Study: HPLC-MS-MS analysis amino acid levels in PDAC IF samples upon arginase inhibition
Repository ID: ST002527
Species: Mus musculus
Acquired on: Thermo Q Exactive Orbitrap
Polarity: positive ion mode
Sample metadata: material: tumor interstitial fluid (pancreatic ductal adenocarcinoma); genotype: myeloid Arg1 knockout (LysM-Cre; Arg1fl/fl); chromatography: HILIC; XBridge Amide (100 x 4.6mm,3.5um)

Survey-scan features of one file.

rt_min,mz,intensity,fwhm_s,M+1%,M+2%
6.42,201.0308,7.9e4,10,-,-
6.42,232.9400,7.6e4,19,-,-
6.42,171.0864,6.2e4,8,-,-
6.42,456.3311,5.9e4,6,-,-
6.42,179.0079,5.7e4,6,-,-
6.42,137.1887,5.1e4,10,-,-
6.42,222.2665,5.1e4,23,-,-
6.42,222.0417,5.1e4,10,-,-
6.42,123.0844,5.0e4,44,-,-
6.42,139.9144,4.9e4,30,-,-
6.42,219.0131,4.3e4,11,-,-
6.42,245.0535,4.1e4,10,-,-
6.44,159.0073,6.3e5,14,-,-
6.44,100.5262,5.2e5,7,-,-
6.44,170.1287,4.5e5,20,-,-
6.44,119.0344,4.0e5,7,-,-
6.44,132.0499,4.0e5,7,-,-
6.44,83.0215,3.8e5,9,-,-
6.44,110.0291,3.8e5,7,-,-
6.44,262.2009,2.8e5,9,-,-
6.44,223.2728,2.8e5,28,-,-
6.44,112.1120,2.7e5,27,-,-
6.44,314.2794,2.4e5,7,-,-
6.44,240.0029,2.3e5,9,-,-
6.44,91.0232,2.0e5,7,-,-
6.44,170.0922,1.7e5,7,-,-
6.44,147.1621,1.7e5,26,-,-
6.44,141.5528,1.6e5,10,-,-
6.44,213.0633,1.6e5,7,-,-
6.44,346.3308,1.5e5,10,-,-
6.44,112.0382,1.5e5,7,-,-
6.44,204.0267,1.4e5,16,-,-
6.44,184.1806,1.2e5,33,-,-
6.44,210.2665,1.2e5,11,-,-
6.44,238.0188,1.2e5,11,-,-
6.44,122.5536,1.2e5,6,-,-
6.44,179.1033,1.1e5,7,-,-
6.44,266.1513,1.1e5,8,-,-
6.44,94.9295,1.1e5,24,-,-
6.44,233.0783,1.0e5,11,-,-
6.44,140.0129,9.9e4,9,-,-
6.44,319.0704,9.8e4,7,-,-
6.44,160.1807,9.2e4,10,-,-
6.44,331.9878,9.2e4,13,-,-
6.44,285.1302,9.1e4,6,-,-
6.44,130.0448,8.9e4,7,-,-
6.44,188.1754,8.6e4,28,-,-
6.44,122.5469,8.5e4,7,-,-
6.44,250.1772,8.5e4,7,-,-
6.44,111.0390,8.5e4,7,-,-
6.44,349.2590,7.9e4,6,-,-
6.44,192.2307,7.8e4,31,-,-
6.44,251.9490,7.6e4,20,-,-
6.44,97.9912,7.2e4,13,-,-
6.44,198.2086,7.0e4,13,-,-
6.44,180.0438,6.9e4,41,-,-
6.44,89.0684,6.5e4,10,-,-
6.44,82.0262,6.4e4,9,-,-
6.44,196.9921,5.6e4,7,-,-
6.44,334.0373,5.4e4,6,-,-
6.44,153.0628,5.2e4,6,-,-
6.44,156.1128,5.2e4,17,-,-
6.44,60.0576,5.2e4,20,-,-
6.44,284.1852,4.8e4,6,-,-
6.44,330.2268,4.6e4,10,-,-
6.44,255.9562,3.9e4,14,-,-
6.46,203.0622,9.8e5,11,10,14
6.46,260.0663,6.7e5,10,-,-
6.46,109.5315,6.4e5,7,-,-
6.46,121.0718,4.6e5,9,-,-
6.46,236.0218,3.3e5,13,-,-
6.46,139.0177,3.3e5,13,-,-
6.46,148.9609,3.1e5,10,-,-
6.46,164.9351,3.0e5,10,-,-
6.46,181.0389,2.6e5,10,-,-
6.46,100.0286,2.3e5,7,-,-
6.46,255.9768,2.1e5,7,-,-
6.46,298.1408,1.9e5,7,-,-
6.46,140.0453,1.9e5,9,-,-
6.46,255.0274,1.7e5,9,-,-
6.46,121.5412,1.6e5,10,-,-
6.46,132.9870,1.5e5,9,-,-
6.46,244.0887,1.5e5,13,-,-
6.46,98.9954,1.4e5,11,-,-
6.46,190.1435,1.4e5,9,-,-
6.46,239.0500,1.4e5,13,-,-
6.46,231.0672,1.4e5,7,-,-
6.46,279.0720,1.4e5,9,-,-
6.46,200.0439,1.1e5,11,-,-
6.46,131.0441,1.1e5,6,-,-
6.46,321.0589,1.0e5,7,-,-
6.46,120.5419,8.9e4,7,-,-
6.46,282.1669,8.8e4,7,-,-
6.46,272.1853,8.7e4,6,-,-
6.46,338.0764,7.9e4,6,-,-
6.46,78.0661,7.4e4,10,-,-
6.46,124.0480,7.0e4,7,-,-
6.46,263.0948,6.4e4,10,-,-
6.46,75.0916,6.2e4,24,-,-
6.46,223.0324,6.0e4,9,-,-
6.46,288.2065,6.0e4,6,-,-
6.46,224.0291,6.0e4,6,-,-
6.46,257.0246,4.7e4,9,-,-
6.46,249.9219,4.5e4,11,-,-
6.46,143.0295,4.5e4,13,-,-
6.46,220.0014,4.0e4,19,-,-
6.49,122.0811,1.0e6,56,-,-
6.49,242.1859,6.4e5,7,12,-
6.49,320.1809,3.4e5,17,15,-
6.49,183.1490,1.7e5,14,-,-
6.49,62.0368,9.4e4,10,-,-
6.49,195.1489,9.4e4,7,-,-
6.49,61.0416,7.3e4,7,-,-
6.49,437.1777,6.2e4,7,-,-
6.49,257.1855,5.6e4,6,-,-
6.49,218.0067,5.4e4,10,-,-
6.49,284.2327,4.2e4,17,-,-
6.49,188.8253,4.1e4,12,-,-
6.49,250.9352,4.0e4,12,-,-
6.51,218.1747,3.9e5,9,13,-
6.51,260.0552,3.2e5,16,-,-
6.51,352.2950,1.0e5,9,-,-
6.51,214.1546,9.1e4,7,-,-
6.51,251.1022,7.1e4,6,-,-
6.51,156.1017,6.7e4,7,-,-
6.51,185.0574,6.0e4,24,-,-
6.51,259.0711,5.6e4,16,-,-
6.51,148.0602,4.3e4,19,-,-
6.53,227.2115,1.5e5,9,-,-
6.53,225.0829,1.2e5,19,-,-
6.53,186.8282,5.1e4,17,-,-
6.53,498.1851,4.4e4,6,-,-
6.56,248.1695,2.0e5,27,-,-
6.56,241.0111,1.9e5,21,-,-
6.56,452.3587,1.2e5,9,-,-
6.56,153.1021,9.1e4,9,-,-
6.56,473.2633,5.7e4,13,-,-
6.56,225.0329,5.2e4,20,-,-
6.56,421.3528,4.9e4,7,-,-
6.56,124.0756,4.8e4,9,-,-
6.56,225.1341,4.2e4,10,-,-
6.56,248.1631,4.0e4,19,-,-
6.58,253.2272,3.2e5,9,15,-
6.58,160.1330,2.9e5,7,-,-
6.58,304.2113,1.9e5,9,-,-
6.58,439.1118,6.5e4,6,-,-
6.58,238.1910,5.1e4,7,-,-
6.58,206.1511,4.4e4,7,-,-
6.58,151.0614,4.0e4,17,-,-
6.58,172.8513,4.0e4,9,-,-
6.61,199.0010,5.9e5,60,-,-
6.61,286.2120,3.4e5,9,12,-
6.61,206.1146,3.1e5,9,-,-
6.61,230.1748,2.1e5,7,-,-
6.61,169.1334,2.1e5,12,-,-
6.61,180.1380,1.7e5,7,-,-
6.61,126.1276,1.1e5,7,-,-
6.61,302.1704,9.9e4,16,-,-
6.61,220.1326,8.8e4,7,-,-
6.61,157.1333,8.6e4,14,-,-
6.61,181.0196,8.5e4,20,-,-
6.61,309.2530,7.9e4,16,-,-
6.61,139.1228,7.7e4,28,-,-
6.61,89.1072,6.7e4,31,-,-
6.61,138.0912,6.7e4,13,-,-
6.61,239.1057,5.7e4,13,-,-
6.61,116.8907,5.4e4,21,-,-
6.61,268.9457,4.8e4,17,-,-
6.61,228.0966,4.8e4,7,-,-
6.61,208.1328,4.1e4,7,-,-
6.63,269.2220,2.8e5,16,19,-
6.63,235.9750,9.1e4,19,-,-
6.63,258.1698,7.4e4,30,-,-
6.63,127.1228,7.3e4,36,-,-
6.63,183.0243,6.7e4,21,-,-
6.63,296.9269,6.5e4,14,-,-
6.63,244.0706,6.2e4,7,-,-
6.63,454.3424,6.0e4,7,-,-
6.63,176.0375,5.7e4,19,-,-
6.63,102.0912,5.6e4,82,-,-
6.63,252.9718,5.5e4,17,-,-
6.63,234.9612,5.2e4,16,-,-
6.63,191.0078,5.0e4,6,-,-
6.63,170.8541,4.9e4,29,-,-
6.63,148.1329,4.2e4,17,-,-
6.66,294.9287,3.4e5,16,-,-
6.66,199.9989,2.5e5,20,-,-
6.66,191.0224,1.3e5,9,-,-
6.66,226.1911,1.2e5,7,-,-
6.66,232.0489,1.2e5,9,-,-
6.66,354.9406,8.2e4,16,-,-
6.66,175.0449,6.5e4,7,-,-
6.66,256.9731,6.1e4,14,-,-
6.66,259.2382,6.1e4,9,-,-
6.66,78.9556,6.0e4,14,-,-
6.66,359.2282,5.7e4,13,-,-
6.66,271.2376,5.0e4,17,-,-
6.68,237.9785,9.9e5,17,-,-
6.68,74.0600,4.8e5,110,-,-
6.68,218.9429,4.8e5,16,-,-
